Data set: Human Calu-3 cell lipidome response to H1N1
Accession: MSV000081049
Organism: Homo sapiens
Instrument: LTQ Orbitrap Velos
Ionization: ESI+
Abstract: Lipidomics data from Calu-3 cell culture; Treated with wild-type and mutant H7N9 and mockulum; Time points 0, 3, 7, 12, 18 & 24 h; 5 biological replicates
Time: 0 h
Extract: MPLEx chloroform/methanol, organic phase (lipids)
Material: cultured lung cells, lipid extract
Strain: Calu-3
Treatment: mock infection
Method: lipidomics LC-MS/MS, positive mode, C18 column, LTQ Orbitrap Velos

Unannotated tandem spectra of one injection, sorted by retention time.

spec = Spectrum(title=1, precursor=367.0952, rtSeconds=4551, data=[(349.3294, 24), (348.3899, 3), (340.0129, 43), (331.3382, 4), (308.9810, 100), (308.1484, 4), (306.8761, 8)])

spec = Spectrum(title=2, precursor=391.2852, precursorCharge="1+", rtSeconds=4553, data=[(373.2499, 5), (279.1158, 100), (261.0114, 19), (166.9196, 14), (148.9472, 82), (113.0586, 25), (71.0975, 6)])

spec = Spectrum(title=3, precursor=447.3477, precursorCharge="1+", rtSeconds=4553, data=[(447.3541, 10), (429.4032, 8), (389.1786, 3), (307.1359, 32), (289.1224, 100), (149.0338, 5), (141.1109, 58), (99.1242, 11)])

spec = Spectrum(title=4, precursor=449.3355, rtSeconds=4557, data=[(433.0700, 6), (432.2402, 19), (431.3060, 100), (421.4901, 5), (414.2344, 6), (413.2699, 7), (408.2936, 11), (407.1395, 17), (406.1260, 5), (405.3109, 4), (403.3467, 10), (393.4381, 5), (392.1564, 4), (391.2093, 24), (390.1854, 11), (389.0664, 59), (377.4590, 8), (365.2883, 5), (356.0824, 8), (346.8993, 7), (309.1819, 7), (308.1157, 4), (291.1426, 22), (290.1369, 12), (267.0312, 5), (165.1395, 4), (142.0855, 8), (141.0893, 6)])

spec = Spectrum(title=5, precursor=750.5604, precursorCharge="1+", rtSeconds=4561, data=[(400.9978, 19), (399.9953, 7), (398.9932, 8), (387.2908, 6), (186.0784, 6), (185.0769, 17), (184.0732, 100)])

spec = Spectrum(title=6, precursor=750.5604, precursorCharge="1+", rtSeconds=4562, data=[(741.4346, 12), (733.5632, 50), (732.5719, 100), (731.5823, 6), (723.6272, 11), (722.9749, 7), (720.2107, 6), (718.2805, 10), (715.6729, 6), (707.7450, 11), (697.5603, 12), (692.8560, 22), (691.9258, 25), (689.9836, 14), (676.7556, 6), (638.5576, 11), (591.4996, 12), (582.3515, 6), (566.7849, 7), (565.9393, 6), (525.2998, 6), (493.4436, 10), (392.4261, 9), (390.3560, 34), (364.3116, 24), (361.3249, 7), (185.1026, 6), (184.0372, 50)])

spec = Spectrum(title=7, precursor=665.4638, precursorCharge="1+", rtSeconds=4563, data=[(553.3335, 23), (552.3316, 8), (497.2720, 100), (496.2693, 74), (495.2647, 16), (441.2094, 35), (440.2060, 37), (439.2049, 9), (384.1425, 7), (205.9625, 5)])

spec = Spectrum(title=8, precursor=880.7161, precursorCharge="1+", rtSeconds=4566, data=[(872.4059, 5), (870.9159, 6), (863.5997, 19), (862.6882, 47), (856.9851, 7), (853.1722, 10), (852.0104, 6), (848.7346, 8), (844.7357, 8), (839.8667, 8), (839.0479, 6), (837.9366, 5), (837.1864, 8), (834.8129, 7), (823.8026, 7), (822.5289, 16), (821.7329, 100), (820.6276, 13), (809.8173, 9), (807.8834, 7), (802.7173, 6), (768.8379, 19), (697.8582, 8), (624.4640, 6), (601.5287, 5), (593.5493, 6), (392.3156, 5), (183.9912, 100)])

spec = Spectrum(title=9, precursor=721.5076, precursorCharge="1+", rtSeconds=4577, data=[(712.8016, 14), (712.1246, 10), (704.5485, 31), (703.6122, 85), (702.8389, 11), (701.6252, 7), (685.6387, 8), (679.4208, 5), (678.2980, 8), (677.4374, 8), (675.3466, 7), (665.3921, 7), (663.2025, 20), (662.4510, 12), (661.5131, 20), (647.6462, 6), (639.5569, 6), (633.4951, 6), (610.0737, 5), (597.7521, 6), (594.9603, 26), (563.2405, 5), (538.3883, 6), (423.0471, 6), (395.2416, 5), (325.3213, 7), (185.1089, 10), (184.0323, 100)])

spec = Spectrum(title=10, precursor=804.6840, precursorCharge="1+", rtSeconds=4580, data=[(795.9573, 3), (787.7139, 10), (786.7136, 17), (775.4083, 4), (755.3442, 4), (744.6401, 3), (702.3435, 4), (663.4996, 13), (591.4410, 6), (533.6877, 3), (184.0079, 100)])

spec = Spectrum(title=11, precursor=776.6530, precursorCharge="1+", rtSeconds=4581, data=[(772.5024, 5), (759.5914, 21), (758.6035, 13), (754.1298, 4), (747.8112, 6), (744.3555, 3), (741.4928, 5), (734.6688, 3), (733.6646, 6), (718.5641, 3), (717.2417, 4), (716.4293, 5), (699.4344, 6), (695.4152, 3), (666.2052, 6), (646.5054, 3), (645.1921, 6), (626.6366, 4), (604.4813, 5), (600.3184, 6), (591.4174, 17), (588.5798, 3), (574.1038, 4), (488.4666, 4), (295.2160, 3), (184.9212, 11), (183.9769, 100)])

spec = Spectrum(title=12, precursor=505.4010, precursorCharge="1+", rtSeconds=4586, data=[(497.0584, 10), (496.3561, 13), (489.3593, 7), (488.3217, 41), (487.4312, 100), (470.3046, 9), (463.5666, 7), (447.2328, 28), (446.2503, 13), (445.2822, 22), (444.3637, 6), (435.4383, 4), (433.1362, 5), (431.1543, 5), (429.3736, 7), (428.4014, 5), (417.3460, 5), (411.2328, 9), (399.4189, 4), (387.2091, 5), (376.2811, 5), (375.3322, 4), (367.3357, 4), (335.3192, 6), (305.3668, 6), (281.2282, 8), (263.1205, 5), (211.1331, 4)])

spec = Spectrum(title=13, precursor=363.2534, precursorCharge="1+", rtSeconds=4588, data=[(346.1954, 9), (345.3221, 48), (331.1533, 4), (327.1676, 6), (321.1588, 3), (319.2979, 5), (317.1260, 5), (307.0716, 6), (305.0495, 17), (303.0160, 37), (279.2843, 4), (265.1190, 17), (251.1508, 4), (247.0480, 100), (233.1443, 3), (195.0969, 6), (179.0316, 3), (177.2068, 3), (148.9908, 13), (99.1294, 24)])

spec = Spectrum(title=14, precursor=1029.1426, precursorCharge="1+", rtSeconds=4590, data=[(1020.3684, 26), (1012.0909, 100), (1010.9155, 100), (998.1501, 8), (995.0282, 25), (994.1687, 11), (992.4065, 14), (991.4840, 11), (987.4486, 11), (986.3605, 15), (983.0638, 9), (971.7511, 9), (969.4261, 18), (968.6453, 25), (955.3013, 14), (943.8903, 22), (924.5389, 17), (916.8423, 23), (908.1660, 9), (904.7192, 16), (897.7050, 13), (846.1368, 11), (697.2701, 9), (662.1709, 18), (651.5857, 12), (633.6055, 15), (425.9551, 15), (267.8443, 10)])

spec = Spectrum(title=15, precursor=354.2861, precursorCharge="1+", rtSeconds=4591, data=[(337.1979, 48), (336.2338, 51), (322.2154, 5), (319.2324, 8), (318.3863, 6), (311.9349, 3), (311.1861, 8), (310.3414, 8), (308.2275, 10), (296.2067, 8), (294.1299, 32), (288.1734, 4), (277.2431, 9), (267.0487, 16), (258.1903, 5), (236.1755, 3), (195.0114, 3), (175.1269, 100), (103.0112, 89), (102.0704, 3)])

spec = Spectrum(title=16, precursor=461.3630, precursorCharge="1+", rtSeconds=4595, data=[(459.2346, 8), (453.0204, 12), (452.3112, 13), (445.3319, 7), (444.4033, 58), (443.4368, 100), (439.8772, 8), (433.3417, 14), (426.4184, 7), (425.2157, 8), (417.3333, 12), (406.1441, 6), (405.2919, 19), (403.3758, 42), (401.2251, 53), (390.4077, 8), (384.3081, 8), (349.2854, 7), (329.1042, 7), (321.2762, 14), (303.3208, 19), (292.3193, 7), (289.2543, 28), (275.2776, 7), (155.1485, 21), (149.0910, 12), (141.1309, 27), (99.0592, 16)])

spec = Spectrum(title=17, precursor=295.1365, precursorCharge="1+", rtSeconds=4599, data=[(278.1747, 8), (277.2012, 100), (259.3100, 4), (253.0885, 17), (251.2961, 7), (249.1869, 6), (239.2248, 4), (237.0580, 10), (235.1218, 15), (221.1096, 3), (207.0190, 3), (181.1203, 4), (179.0580, 5), (177.1457, 3), (171.1964, 4), (167.1675, 3), (137.0742, 4)])

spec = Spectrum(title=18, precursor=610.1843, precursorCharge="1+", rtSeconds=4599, data=[(418.9944, 8), (415.0372, 10), (400.9855, 11), (355.0699, 100), (344.9762, 4), (299.0616, 19), (285.0094, 34), (283.2628, 9), (281.0507, 12), (239.0949, 12), (221.0841, 27), (167.0550, 4), (149.0448, 18)])

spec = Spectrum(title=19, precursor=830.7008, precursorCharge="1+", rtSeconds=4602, data=[(812.7334, 7), (183.9935, 100)])

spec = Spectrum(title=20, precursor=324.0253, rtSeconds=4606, data=[(307.1646, 8), (306.1195, 16), (305.3292, 10), (289.1895, 3), (266.1038, 5), (264.9572, 41), (263.9550, 100)])

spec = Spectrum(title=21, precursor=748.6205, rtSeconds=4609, data=[(739.0643, 5), (731.6493, 22), (730.4655, 22), (716.3263, 3), (713.6014, 4), (706.3696, 5), (691.2859, 4), (690.5251, 4), (689.6837, 5), (688.6013, 7), (687.8656, 3), (607.7205, 6), (549.4874, 5), (385.3138, 4), (364.3770, 10), (185.1142, 6), (184.0322, 100)])

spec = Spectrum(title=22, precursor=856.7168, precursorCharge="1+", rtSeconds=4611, data=[(839.0028, 6), (184.0139, 100)])

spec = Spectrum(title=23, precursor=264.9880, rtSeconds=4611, data=[(264.9872, 48), (247.9723, 4), (241.9878, 4), (224.9791, 18), (223.9784, 47), (222.9768, 100), (221.9929, 8)])

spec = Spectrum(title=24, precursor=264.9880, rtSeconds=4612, data=[(248.0695, 17), (247.2215, 100), (246.2543, 12), (237.2958, 4), (223.1964, 23), (221.0939, 7), (219.1367, 18), (209.2361, 10), (207.1170, 8), (205.1046, 7), (197.2011, 5), (183.1295, 4), (181.2043, 11), (177.1396, 3), (169.1713, 3), (163.2126, 8), (153.1284, 4), (143.1071, 3), (141.1884, 3), (136.9784, 4), (111.0908, 3)])

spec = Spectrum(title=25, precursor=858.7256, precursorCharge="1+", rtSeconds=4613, data=[(841.6106, 41), (840.8947, 11), (840.1613, 5), (823.4753, 3), (814.5603, 6), (805.7155, 6), (800.5746, 3), (798.7267, 6), (761.7296, 4), (602.5009, 4), (601.8044, 5), (502.4710, 5), (186.0007, 5), (184.9373, 16), (183.9792, 100)])

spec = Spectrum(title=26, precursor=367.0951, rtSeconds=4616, data=[(350.2439, 5), (349.2766, 23), (348.3261, 4), (340.0156, 40), (331.2545, 5), (309.0096, 100), (308.2021, 5), (307.0347, 5)])

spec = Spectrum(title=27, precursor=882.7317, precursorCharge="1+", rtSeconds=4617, data=[(865.8218, 11), (864.9120, 33), (864.0112, 20), (861.4583, 6), (853.4022, 8), (851.1725, 12), (850.1931, 8), (848.9680, 9), (847.1399, 15), (842.1329, 10), (840.6101, 8), (824.7830, 8), (823.7698, 38), (822.5319, 11), (811.9004, 7), (797.7046, 6), (770.7872, 22), (702.8060, 8), (699.9583, 6), (626.5504, 8), (625.7727, 6), (616.5602, 8), (600.5411, 6), (594.6936, 7), (392.2304, 6), (318.2418, 7), (185.1105, 15), (184.0591, 100)])

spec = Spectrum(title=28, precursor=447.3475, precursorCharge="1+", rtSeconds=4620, data=[(429.3932, 6), (389.1035, 4), (307.2296, 29), (289.1717, 100), (148.9914, 3), (141.0453, 62)])

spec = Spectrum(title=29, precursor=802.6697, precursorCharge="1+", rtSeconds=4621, data=[(784.6074, 11), (742.4021, 3), (184.0170, 100)])

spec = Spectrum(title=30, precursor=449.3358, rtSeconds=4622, data=[(440.2234, 5), (434.1228, 4), (432.3434, 10), (431.3767, 100), (413.4487, 7), (408.2889, 3), (407.2580, 11), (406.0772, 6), (393.2073, 7), (391.3871, 11), (390.6541, 16), (389.2414, 23), (364.9838, 7), (362.1519, 3), (361.2963, 7), (353.0664, 5), (338.2542, 4), (321.2331, 3), (309.2447, 5), (308.2302, 4), (291.3131, 17), (290.3521, 14), (269.2803, 3), (247.3107, 4), (179.0139, 4), (143.1324, 4), (123.1121, 4), (99.0361, 3)])

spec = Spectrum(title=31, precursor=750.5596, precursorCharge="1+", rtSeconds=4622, data=[(400.9962, 23), (399.9966, 9), (398.9960, 14), (387.2908, 5), (361.2729, 3), (316.9062, 4), (207.9639, 5), (186.0771, 7), (185.0767, 21), (184.0731, 100), (95.0859, 4)])

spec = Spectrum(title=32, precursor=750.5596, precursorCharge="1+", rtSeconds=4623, data=[(741.3490, 14), (733.4950, 53), (732.4244, 100), (715.5585, 15), (707.6414, 11), (706.5928, 8), (693.8335, 6), (692.9768, 37), (692.2018, 62), (690.6992, 30), (689.7766, 24), (672.6882, 6), (656.7413, 7), (647.5201, 6), (609.7120, 7), (568.3989, 6), (565.5751, 11), (558.2892, 6), (480.1418, 6), (392.4702, 6), (390.3306, 42), (387.0740, 27), (384.3383, 6), (366.3749, 8), (364.3385, 52), (270.2114, 8), (185.0648, 8), (184.0790, 66)])

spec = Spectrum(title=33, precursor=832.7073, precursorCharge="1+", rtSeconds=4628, data=[(816.4658, 4), (815.4642, 15), (814.6422, 22), (803.0389, 4), (800.6990, 5), (789.0035, 3), (787.4156, 4), (774.7167, 6), (772.6888, 5), (763.9385, 3), (688.8138, 7), (628.6118, 4), (574.6283, 5), (562.2949, 3), (355.0894, 17), (186.0651, 13), (185.1228, 19), (184.0209, 100)])

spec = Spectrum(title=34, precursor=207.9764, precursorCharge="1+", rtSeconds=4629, data=[(190.1615, 100), (189.0589, 15), (172.0691, 11), (165.8140, 12), (164.9210, 8), (151.0710, 42), (137.0976, 23), (136.0948, 10)])

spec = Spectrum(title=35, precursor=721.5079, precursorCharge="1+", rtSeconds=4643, data=[(713.5098, 8), (704.4977, 17), (703.6943, 37), (702.6544, 8), (691.4963, 4), (689.6118, 5), (686.6871, 4), (685.4083, 6), (679.8721, 7), (678.8417, 11), (677.3459, 6), (665.4827, 4), (663.4281, 8), (662.5188, 10), (661.3871, 43), (659.8206, 4), (645.4144, 7), (619.3741, 6), (606.6644, 3), (551.7197, 4), (541.3866, 4), (530.8181, 4), (439.5367, 6), (433.2017, 6), (422.2876, 4), (239.1870, 4), (185.1253, 8), (184.0875, 100)])

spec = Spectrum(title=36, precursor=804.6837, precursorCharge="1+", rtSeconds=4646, data=[(787.5004, 11), (786.6572, 17), (761.6727, 4), (746.7943, 5), (744.5485, 3), (716.5490, 3), (684.4602, 4), (591.2626, 6), (186.1276, 5), (185.1489, 11), (184.0082, 100)])

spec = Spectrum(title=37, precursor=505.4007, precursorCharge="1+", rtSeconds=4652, data=[(497.4298, 9), (496.5799, 14), (488.9982, 14), (488.2841, 35), (487.4188, 100), (463.3546, 6), (462.2937, 4), (461.4648, 5), (449.4548, 4), (448.3756, 6), (447.2778, 11), (445.9855, 19), (445.1951, 22), (443.4526, 9), (441.3192, 6), (435.3095, 5), (429.4689, 5), (428.3865, 7), (420.4602, 4), (419.3205, 5), (417.3851, 4), (411.4992, 6), (406.0105, 7), (392.2928, 5), (375.3025, 5), (324.2471, 4), (197.0531, 4), (193.1510, 4)])

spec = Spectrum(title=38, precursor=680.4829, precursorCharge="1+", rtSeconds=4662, data=[(663.3853, 57), (662.5029, 100), (661.7261, 9), (648.3911, 8), (645.4655, 7), (644.4424, 17), (637.6743, 8), (635.5283, 6), (624.4149, 45), (623.4282, 12), (622.5485, 17), (621.8077, 13), (620.3470, 46), (610.7008, 6), (603.3965, 8), (595.0606, 7), (593.5157, 5), (576.3799, 7), (568.5820, 9), (567.7291, 7), (538.5762, 6), (493.1096, 6), (492.4076, 9), (470.1056, 5), (453.1706, 5), (435.3594, 6), (397.1505, 6), (177.1301, 6)])

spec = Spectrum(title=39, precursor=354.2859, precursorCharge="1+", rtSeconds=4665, data=[(337.1994, 72), (336.3088, 53), (326.2415, 5), (322.2372, 5), (319.3700, 8), (316.2794, 3), (313.0637, 5), (312.1245, 6), (309.9965, 5), (309.1087, 5), (308.2237, 7), (296.2085, 9), (295.0055, 6), (294.1809, 16), (291.3599, 4), (277.2063, 6), (272.3095, 4), (268.7354, 9), (267.0614, 7), (245.0260, 5), (244.1540, 4), (212.0306, 5), (204.1274, 3), (181.1909, 3), (175.0745, 100), (164.0979, 5), (123.0909, 4), (103.0379, 74)])

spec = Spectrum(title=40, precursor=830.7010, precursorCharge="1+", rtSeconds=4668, data=[(183.9808, 100)])

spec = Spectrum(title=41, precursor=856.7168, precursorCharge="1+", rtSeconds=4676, data=[(592.5518, 4), (184.0372, 100)])

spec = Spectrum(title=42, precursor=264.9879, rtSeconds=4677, data=[(264.9869, 47), (247.9719, 4), (224.9788, 20), (223.9782, 52), (222.9766, 100), (221.9926, 8)])

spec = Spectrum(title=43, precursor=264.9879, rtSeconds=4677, data=[(248.0448, 21), (247.1736, 100), (237.2137, 27), (229.1844, 14), (224.0286, 6), (223.0913, 9), (222.2276, 9), (221.2201, 17), (220.0688, 4), (219.1645, 33), (209.1876, 17), (207.0296, 23), (205.9681, 26), (204.2419, 3), (195.0710, 9), (187.0494, 5), (181.0951, 37), (180.1329, 5), (177.0797, 9), (169.1372, 6), (166.2048, 4), (155.9677, 10), (151.0659, 5), (149.0619, 18), (148.0470, 3), (137.1170, 12), (127.0583, 4)])

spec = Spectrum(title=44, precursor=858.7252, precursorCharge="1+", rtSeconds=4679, data=[(841.6478, 26), (840.5934, 23), (815.5457, 3), (814.5295, 5), (717.8105, 3), (601.9800, 4), (484.2455, 4), (186.0347, 8), (185.0594, 13), (184.0255, 100)])

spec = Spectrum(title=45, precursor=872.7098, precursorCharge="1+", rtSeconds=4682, data=[(864.1525, 3), (863.1455, 4), (856.0052, 17), (855.3254, 57), (854.2356, 14), (842.8849, 4), (839.9573, 4), (837.6676, 10), (836.3086, 18), (835.0085, 3), (828.7375, 5), (813.6095, 20), (812.7443, 14), (769.3772, 3), (760.8220, 4), (757.8542, 3), (698.6616, 4), (689.7103, 7), (687.7322, 3), (642.4519, 5), (599.4993, 8), (576.6559, 5), (575.6085, 8), (570.0679, 6), (533.4207, 4), (420.8208, 3), (309.2062, 3), (184.0260, 100)])

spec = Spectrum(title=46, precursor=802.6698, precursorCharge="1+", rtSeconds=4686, data=[(784.5587, 4), (752.1353, 3), (184.0059, 100)])

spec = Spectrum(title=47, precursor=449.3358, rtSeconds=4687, data=[(440.4035, 6), (433.1894, 9), (432.2427, 37), (431.3612, 100), (419.4620, 10), (413.4568, 9), (407.2126, 17), (406.1721, 12), (405.2180, 6), (404.2587, 7), (403.4057, 9), (393.1702, 10), (392.2124, 11), (391.1062, 47), (390.1622, 9), (389.0495, 72), (365.3138, 7), (361.2718, 13), (350.0921, 6), (349.1327, 9), (335.3752, 7), (329.0216, 6), (319.2611, 6), (308.1992, 7), (291.1988, 10), (290.1705, 18), (179.1073, 6), (141.1786, 10)])

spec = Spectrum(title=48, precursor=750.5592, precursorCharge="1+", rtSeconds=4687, data=[(400.9973, 30), (399.9959, 12), (398.9942, 15), (387.2892, 8), (316.9032, 3), (205.9662, 4), (186.0775, 6), (185.0768, 24), (184.0730, 100)])

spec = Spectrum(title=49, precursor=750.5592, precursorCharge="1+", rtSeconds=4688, data=[(741.6787, 10), (733.5592, 33), (732.6727, 75), (731.8844, 25), (713.9581, 9), (712.2634, 7), (707.7627, 8), (707.0531, 6), (692.9253, 35), (691.9764, 70), (691.1045, 20), (690.1675, 25), (678.5145, 7), (674.8994, 7), (671.7305, 6), (591.2261, 8), (580.4929, 6), (565.3860, 6), (523.6100, 7), (511.5052, 7), (487.3110, 6), (469.4377, 7), (390.3170, 38), (387.3974, 25), (364.3354, 27), (361.3137, 8), (185.1082, 9), (184.0468, 100)])

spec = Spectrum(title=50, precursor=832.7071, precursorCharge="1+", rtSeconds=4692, data=[(823.4678, 7), (815.4033, 19), (814.5760, 25), (802.4249, 4), (794.7998, 3), (773.6078, 4), (772.6428, 4), (771.9276, 7), (746.9498, 3), (691.6301, 4), (689.6895, 4), (662.2473, 4), (567.4522, 4), (548.3981, 3), (535.3292, 3), (492.1353, 4), (438.4320, 3), (355.0550, 17), (186.1246, 15), (185.0873, 22), (184.0492, 100)])

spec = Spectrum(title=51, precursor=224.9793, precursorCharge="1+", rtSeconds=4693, data=[(208.9776, 7), (208.1645, 26), (207.1916, 100), (206.2017, 24), (197.1917, 23), (194.0172, 21), (183.9863, 16), (183.0951, 53), (179.0982, 28), (168.1736, 37), (166.1895, 12), (165.0551, 40), (115.0317, 8), (109.0978, 18), (87.0084, 10)])
